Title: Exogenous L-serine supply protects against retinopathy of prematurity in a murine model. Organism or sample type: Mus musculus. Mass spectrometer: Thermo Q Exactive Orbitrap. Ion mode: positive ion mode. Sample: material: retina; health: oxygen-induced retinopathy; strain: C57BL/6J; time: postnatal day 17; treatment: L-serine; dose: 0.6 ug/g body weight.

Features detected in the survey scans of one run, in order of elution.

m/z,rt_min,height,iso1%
144.9579,22.21,1.3e5,-
139.1226,22.23,6.2e4,-
404.7764,22.25,8.6e4,-
444.7691,22.25,6.2e4,-
263.0816,22.25,6.1e4,-
344.8387,22.25,4.2e4,-
466.7770,22.25,2.3e4,-
298.8124,22.27,1.8e5,-
300.8105,22.27,4.9e4,-
382.7944,22.27,3.8e4,-
420.7502,22.27,3.0e4,-
231.0683,22.27,2.2e4,-
144.9584,22.29,1.2e5,-
84.9116,22.29,9.4e4,-
160.9383,22.29,7.6e4,-
191.0758,22.29,6.0e4,-
354.7784,22.29,2.6e4,-
232.8408,22.29,2.3e4,-
247.0421,22.36,3.7e4,-
207.0498,22.38,5.4e4,-
160.8645,22.38,4.5e4,-
169.0942,22.40,6.2e4,-
129.1020,22.40,3.7e4,-
185.0680,22.42,2.6e4,-
223.0236,22.42,2.3e4,-
84.9116,22.45,1.4e5,-
191.1018,22.45,3.7e4,-
90.0949,22.47,6.2e4,-
155.1265,22.49,1.2e5,-
137.1031,22.49,6.7e4,-
86.9090,22.49,5.3e4,-
175.0756,22.54,9.0e4,-
168.0683,22.56,9.9e4,-
103.9554,22.56,7.1e4,-
175.1600,22.58,1.0e5,-
185.1718,22.58,2.4e4,-
197.1001,22.61,5.9e4,-
158.0919,22.63,1.9e5,5
176.1155,22.63,1.6e5,5
116.0706,22.63,1.2e5,-
235.0559,22.63,2.1e4,-
130.0972,22.65,2.1e5,-
213.0739,22.65,1.8e5,-
184.1296,22.65,5.1e4,-
219.1079,22.65,3.8e4,-
185.1720,22.65,3.2e4,-
122.0843,22.65,2.8e4,-
185.0821,22.65,2.3e4,-
145.0131,22.65,2.2e4,-
175.1605,22.67,1.1e5,7
175.0769,22.67,8.5e4,-
114.1025,22.67,2.1e4,-
84.9117,22.72,8.0e4,-
70.0657,22.72,5.3e4,-
184.1233,22.74,1.6e5,-
103.9554,22.74,7.1e4,-
138.1050,22.74,4.7e4,-
167.1031,22.74,3.9e4,-
223.0821,22.76,5.8e4,-
189.1338,22.88,9.9e4,9
175.1616,22.97,2.5e4,-
128.0704,22.99,3.7e4,-
103.9554,23.22,6.6e4,-
127.0977,23.32,6.2e4,-
144.9498,23.34,2.1e4,-
98.0967,23.39,2.9e4,-
105.9536,23.41,3.2e4,-
298.1864,23.43,2.5e4,-
229.1539,23.48,2.4e4,-
247.1775,23.48,2.3e4,-
284.1361,23.50,3.0e4,-
123.5942,23.52,8.1e4,-
117.1022,23.55,2.4e4,-
105.9536,23.68,3.5e4,-
103.9554,23.71,7.7e4,-
260.1960,23.73,4.8e4,-
105.9536,23.92,3.2e4,-
103.9554,24.12,7.4e4,-
105.9536,24.19,3.1e4,-
234.8686,24.24,2.2e4,-
103.9554,24.28,7.9e4,-
144.1016,24.31,8.8e4,8
103.9554,24.47,7.3e4,-
103.9554,24.75,7.7e4,-
218.8948,24.84,2.9e4,-
175.1436,25.03,2.2e5,8
103.9554,25.03,7.2e4,-
103.9554,25.32,7.3e4,-
105.9535,25.37,3.0e4,-
105.9536,25.46,3.2e4,-
103.9554,25.49,7.1e4,-
103.9554,25.62,7.2e4,-
105.9536,25.81,3.3e4,-
103.9554,25.90,7.2e4,-
103.9554,26.36,6.7e4,-
103.9554,26.45,6.8e4,-
103.9554,26.68,6.8e4,-
103.9554,26.89,6.6e4,-
103.9554,27.46,6.2e4,-
103.9555,27.53,6.8e4,-
103.9554,27.97,5.9e4,-
103.9554,28.04,5.8e4,-
105.9536,28.22,3.1e4,-
103.9554,28.36,6.0e4,-
103.9554,28.50,6.0e4,-
103.9555,28.61,5.9e4,-
103.9554,28.86,5.7e4,-
103.9554,28.93,6.1e4,-
105.9536,29.07,2.7e4,-
103.9553,29.21,5.6e4,-
103.9555,29.32,5.5e4,-
103.9554,29.64,5.4e4,-
